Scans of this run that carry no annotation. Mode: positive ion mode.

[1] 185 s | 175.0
175.0,5190 157.0,10000 143.5,2008 140.1,2651 139.0,3560 134.9,3333 134.0,2235 123.0,3181 109.8,2008 49.4,1932

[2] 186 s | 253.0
253.0,3018 235.9,3635 235.0,10000 229.9,2893 216.9,7480 200.9,3635 198.9,7480 184.0,2396 139.0,3223 75.5,2644

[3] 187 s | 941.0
882.0,4119 847.1,4707 792.1,4470 776.8,4587 723.7,4236 663.9,5176 643.4,10000 610.7,6118 557.1,5059 348.5,5767

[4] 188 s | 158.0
152.9,4666 143.5,4951 134.9,10000 134.0,6572 125.0,9902 116.9,6855 116.0,7808 107.5,4475 107.0,5811 107.0,5620

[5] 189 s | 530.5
488.1,6504 462.0,5435 448.3,4563 438.8,5342 403.8,4951 396.9,4563 378.9,4951 342.9,4370 275.0,5342 95.0,10000

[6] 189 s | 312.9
312.9,4868 308.9,5840 294.9,10000 277.9,4778 258.9,4514 255.9,4160 246.9,5132 245.9,4070 151.0,6548 99.9,4336

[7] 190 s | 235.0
234.9,10000 230.9,3162 222.9,3213 216.9,4248 198.9,4197 180.9,3420 177.0,3472 134.0,4197 116.9,3057 106.1,3005

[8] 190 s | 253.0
253.0,8105 235.9,2566 235.0,10000 216.9,5205 208.9,2490 200.9,2825 198.9,5464 186.9,2788 180.9,2305 173.0,2343

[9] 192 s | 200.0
195.0,4565 177.0,5781 175.0,10000 159.0,6646 157.0,4336 157.0,4683 141.0,5029 139.0,3411 121.0,4392 90.6,3411

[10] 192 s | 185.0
143.0,10000 134.0,3889 126.0,7500 125.0,3333 116.5,3167 116.0,3110 107.0,3445 107.0,5610 98.0,3167 71.7,3110

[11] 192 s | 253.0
252.9,3438 237.9,3555 237.0,2461 235.0,7188 216.9,2227 208.9,2266 199.9,2188 198.9,10000 196.3,2266 132.2,2305

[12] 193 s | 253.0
252.9,2651 247.1,1873 234.9,10000 199.9,1873 198.9,5830 180.9,2156 179.7,2085 147.5,1873 82.3,2297 59.8,1943

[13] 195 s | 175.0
175.0,4011 160.0,1647 157.0,3594 155.0,1467 153.0,1556 138.9,10000 134.9,1527 129.6,1707 99.0,1556 67.8,1587

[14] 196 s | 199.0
178.0,2666 175.0,5537 159.0,6104 157.0,3999 151.0,3435 141.0,10000 122.9,3999 87.3,2974 66.0,2615 63.3,2871

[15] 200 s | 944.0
944.0,10000 902.1,2935 902.0,2455 804.8,2515 710.2,2515 704.2,2695 498.5,2576 452.5,3594 442.5,3174 372.8,2935

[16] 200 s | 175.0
175.0,5767 167.3,3435 165.0,3435 157.0,9326 155.5,3804 141.0,3252 141.0,5645 139.0,10000 136.9,3496 116.9,4907

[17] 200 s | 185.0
173.0,3608 134.5,3669 125.0,10000 121.0,4851 116.9,3669 116.5,3728 116.0,4851 104.1,3728 98.0,3433 45.7,4380

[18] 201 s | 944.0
944.0,10000 903.0,2595 729.7,2595 666.7,4619 508.0,2974 507.5,2722 466.3,2468 438.1,2786 395.6,2722 395.5,3228

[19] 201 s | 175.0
175.0,10000 159.0,2479 157.0,4329 139.0,2732 134.0,2311 120.9,2269 116.9,2688 116.0,2688 107.0,2563 90.9,2479

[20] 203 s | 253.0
236.9,3416 236.0,3025 235.0,10000 216.9,3203 198.9,6226 195.9,2170 141.9,2419 136.6,2812 98.2,2349 84.7,2598

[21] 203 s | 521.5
460.6,4502 427.8,3892 404.5,4426 339.5,10000 330.5,4658 320.5,4658 303.0,4502 252.9,4275 233.0,4275 187.8,4502

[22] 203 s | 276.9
234.9,10000 222.9,3662 178.1,3662 168.9,3872 163.0,3521 162.9,3872 155.0,4858 134.9,5913 109.4,4297 95.2,3733

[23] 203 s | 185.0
144.5,4314 143.0,5615 134.5,3972 134.1,4795 134.0,6509 125.0,10000 122.0,3835 99.6,3835 98.0,4314 89.0,4795

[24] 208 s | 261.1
255.0,4819 235.9,2820 235.0,10000 231.9,4204 200.9,2769 191.9,2820 173.0,2820 152.9,2820 143.0,2820 130.0,4204

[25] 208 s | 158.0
158.0,6411 152.0,6738 143.0,6304 134.5,6738 134.0,10000 127.0,5762 116.0,6631 98.0,6304 89.0,6411 47.4,5762

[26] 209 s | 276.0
273.9,3071 237.1,2942 235.0,10000 215.1,3726 198.9,5361 172.7,3269 171.0,5815 167.1,2942 134.9,3005 116.9,3071

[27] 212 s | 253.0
252.9,2150 235.0,10000 229.9,1731 216.9,4688 199.9,2059 198.9,6836 180.9,2954 171.0,1970 109.6,1702 48.3,1791

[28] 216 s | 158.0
156.0,3230 143.5,6274 140.9,3665 134.9,4348 134.0,10000 118.9,3105 116.0,9253 98.0,4224 83.4,3167 47.2,2981

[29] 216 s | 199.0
177.0,4939 175.0,3999 159.0,5225 157.0,5347 154.0,2408 141.0,10000 139.0,8042 137.4,2408 121.0,7021 116.9,3306

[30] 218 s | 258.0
255.0,4905 249.0,5674 216.9,4712 209.4,5386 202.1,5000 194.9,10000 183.9,4614 154.9,4614 137.1,4905 107.5,4614

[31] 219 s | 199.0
195.0,3469 177.0,5879 175.0,3918 163.0,2285 157.0,10000 138.9,2734 121.0,3550 55.5,2205 53.9,2449 49.1,2327

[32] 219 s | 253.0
253.0,2734 234.9,10000 230.9,1726 221.9,2410 217.9,3201 216.9,4246 198.9,7051 182.9,1763 165.9,1835 48.5,1726

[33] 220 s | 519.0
454.9,4382 395.5,6782 339.5,10000 324.2,4043 321.8,4111 319.9,4043 312.5,8491 259.9,4314 250.9,5615 231.1,4180

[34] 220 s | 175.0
175.0,5166 157.0,10000 139.0,5273 138.9,4121 134.0,3132 134.0,5493 123.0,2747 122.0,2913 121.0,4614 51.6,2747

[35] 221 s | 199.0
177.0,5635 175.0,10000 159.0,3591 157.0,4590 157.0,5635 141.0,5181 139.0,3181 134.9,2637 122.9,4045 116.9,2954

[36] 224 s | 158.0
143.0,3792 135.0,4194 134.5,4355 134.0,9434 134.0,3953 126.0,4517 125.0,10000 116.0,5244 107.0,3953 98.0,3872

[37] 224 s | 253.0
234.9,6558 217.9,1915 216.9,2759 203.9,1624 200.9,1884 198.9,10000 176.9,1591 174.0,1559 164.0,2111 71.8,1818

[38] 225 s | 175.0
175.0,9604 157.0,10000 139.0,5396 139.0,5317 134.6,4443 134.5,4207 134.0,4524 126.5,5000 120.9,6431 116.0,5952

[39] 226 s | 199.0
177.0,5557 175.0,8359 159.0,3430 157.0,10000 141.0,7295 139.0,5894 134.9,4541 121.0,4397 110.9,2849 51.6,2947

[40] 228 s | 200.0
177.0,10000 175.0,5850 175.0,8730 162.9,5591 159.0,6357 157.0,8730 139.0,5083 135.0,4832 121.0,7881 57.4,5000

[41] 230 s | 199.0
177.0,7749 175.0,10000 159.0,9370 157.0,8691 141.0,3918 139.0,3198 134.9,3333 121.0,4414 80.1,2659 57.4,3064

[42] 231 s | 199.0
177.0,4470 175.0,10000 157.0,3733 139.0,5669 137.0,2581 121.0,4241 116.9,3962 116.0,2810 113.0,2673 84.4,2489

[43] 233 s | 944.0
944.0,10000 920.4,3289 735.7,3354 699.0,4294 657.3,3423 469.0,4160 453.2,4094 352.5,3154 141.2,3423 46.1,3691

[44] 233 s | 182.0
175.0,4907 143.0,10000 135.0,4353 134.0,8242 132.9,4443 125.0,5093 125.0,4353 116.5,4353 116.0,5928 65.7,4907

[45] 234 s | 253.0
253.0,2739 234.9,10000 229.9,2089 218.9,1849 216.9,7158 198.9,4006 173.6,1884 156.0,1986 139.0,1986 133.1,1918

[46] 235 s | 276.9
238.9,2178 234.9,10000 209.9,1866 198.9,8535 198.5,2534 186.9,2311 179.1,2045 141.0,2444 132.2,1956 116.9,2489

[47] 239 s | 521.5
518.2,8413 430.2,10000 386.5,8730 339.5,8252 331.4,8252 330.5,9839 325.9,8413 264.1,8096 184.2,9683 169.0,9683

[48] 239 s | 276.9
236.0,2488 234.9,10000 217.9,2438 216.9,3035 203.0,2786 200.9,2488 180.9,2588 158.9,3931 157.0,2686 101.8,2537

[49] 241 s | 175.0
175.0,10000 157.0,5713 156.0,2463 143.0,2561 139.0,4138 134.0,2561 125.0,3694 123.0,2610 115.7,2365 70.5,2661

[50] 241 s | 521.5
502.7,9077 451.7,10000 442.5,9844 438.9,9536 409.8,8462 328.9,8613 326.1,8770 313.9,8613 307.4,8921 142.0,8306

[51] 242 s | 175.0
175.0,6519 159.0,4180 158.6,2458 157.0,10000 153.0,2705 145.6,2542 139.0,3525 117.0,2418 116.9,3975 49.3,2583

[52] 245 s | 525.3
525.3,10000 516.2,1881 441.1,2125 434.0,2961 375.9,1951 254.1,1777 174.0,1812 166.2,1881 151.0,2264 150.1,1881

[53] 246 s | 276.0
261.9,2791 234.9,10000 229.4,3115 209.4,2512 199.9,3721 198.9,3813 189.0,2651 181.4,2651 149.4,2744 134.9,2930

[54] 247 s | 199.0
177.0,5459 176.0,4949 175.0,10000 175.0,3164 159.0,5254 157.0,5815 141.0,7349 139.0,6938 121.0,5767 85.3,2856

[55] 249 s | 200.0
177.0,5562 175.0,7295 175.0,10000 159.0,7896 157.0,7593 141.0,7744 139.0,4888 126.2,4285 55.3,4587 53.0,4360

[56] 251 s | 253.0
253.0,3777 235.0,10000 218.9,2075 216.9,7842 216.4,2075 198.9,5103 190.1,2656 121.0,2075 96.4,2283 81.1,2324

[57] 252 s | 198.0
177.0,3738 175.0,10000 159.0,4187 157.0,5708 153.0,2803 141.0,2734 139.0,2908 122.9,3149 62.5,2491 47.2,2318

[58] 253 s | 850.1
809.0,3708 808.0,5098 808.0,10000 760.3,3906 626.7,3577 424.2,3643 299.1,3376 230.1,3774 171.1,3376 170.0,3311

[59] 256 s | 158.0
144.1,3306 143.0,4629 134.9,7192 134.0,3635 125.0,4380 120.9,3472 119.8,5122 116.9,4712 107.0,10000 98.0,4792

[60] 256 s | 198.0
195.0,2988 177.0,5347 175.0,7930 159.0,5459 157.0,10000 153.0,3047 141.0,7012 139.0,4482 121.0,7412 119.3,3276

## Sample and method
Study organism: Actinomyces
Mass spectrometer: maXis
Title: ICBG Stuffs Upload
